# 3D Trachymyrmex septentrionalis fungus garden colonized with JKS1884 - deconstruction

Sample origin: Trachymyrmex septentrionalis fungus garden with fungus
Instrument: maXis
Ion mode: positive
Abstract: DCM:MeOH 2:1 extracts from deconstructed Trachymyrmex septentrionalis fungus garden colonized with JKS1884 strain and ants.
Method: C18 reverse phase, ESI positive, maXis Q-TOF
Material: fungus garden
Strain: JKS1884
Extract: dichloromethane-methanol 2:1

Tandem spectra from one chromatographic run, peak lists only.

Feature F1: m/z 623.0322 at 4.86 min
LARGE [>33%]: 477.989 540.007 623.033 | MEDIUM [8-33%]: 331.954 393.970 413.977 415.973 455.986 475.994 558.017

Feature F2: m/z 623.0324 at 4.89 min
LARGE [>33%]: 477.989 540.006 623.033 | MEDIUM [8-33%]: 331.952 393.970 413.977 415.972 455.988 475.993 558.017

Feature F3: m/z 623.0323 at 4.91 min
LARGE [>33%]: 477.989 540.006 558.017 623.032 | MEDIUM [8-33%]: 393.971 413.976 415.971 455.987 475.994 541.010

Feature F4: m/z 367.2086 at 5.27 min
LARGE [>33%]: 207.099 | MEDIUM [8-33%]: 208.104 224.125 279.122 333.203 | SMALL [<8%]: 151.074 221.109 233.113 246.125 367.208

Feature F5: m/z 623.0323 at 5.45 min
LARGE [>33%]: 477.989 540.005 558.016 623.032 | MEDIUM [8-33%]: 331.954 393.970 413.977 415.971 455.988 475.994

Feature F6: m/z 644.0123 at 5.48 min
LARGE [>33%]: 318.302 335.218 | MEDIUM [8-33%]: 282.281 300.290 319.303 331.189 336.219 337.234 | SMALL [<8%]: 332.195 333.202

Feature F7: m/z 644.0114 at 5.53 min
LARGE [>33%]: 335.219 | MEDIUM [8-33%]: 282.280 300.294 318.303 331.187 333.203 644.011 | SMALL [<8%]: 213.128 336.223 389.222

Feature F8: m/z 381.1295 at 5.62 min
LARGE [>33%]: 381.130 | SMALL [<8%]: 99.043 165.126 202.114 275.206 275.258 285.997 293.250 319.314 334.173

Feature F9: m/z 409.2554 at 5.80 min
LARGE [>33%]: 169.046 281.136 321.165 | MEDIUM [8-33%]: 156.041 171.118 225.106 280.164 282.139 322.165 | SMALL [<8%]: 211.091

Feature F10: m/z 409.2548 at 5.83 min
LARGE [>33%]: 321.166 | MEDIUM [8-33%]: 169.048 281.136 322.171 | SMALL [<8%]: 97.035 151.080 173.087 280.164 295.148 409.250

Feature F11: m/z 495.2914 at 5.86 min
LARGE [>33%]: 495.293 | MEDIUM [8-33%]: 313.275 | SMALL [<8%]: 155.013 173.022 236.155 239.236 320.223 326.271 467.296 468.310

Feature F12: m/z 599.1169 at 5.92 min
LARGE [>33%]: 599.114 | MEDIUM [8-33%]: 271.156 339.287 457.263 495.109 529.274 539.096 540.107 541.090 597.104
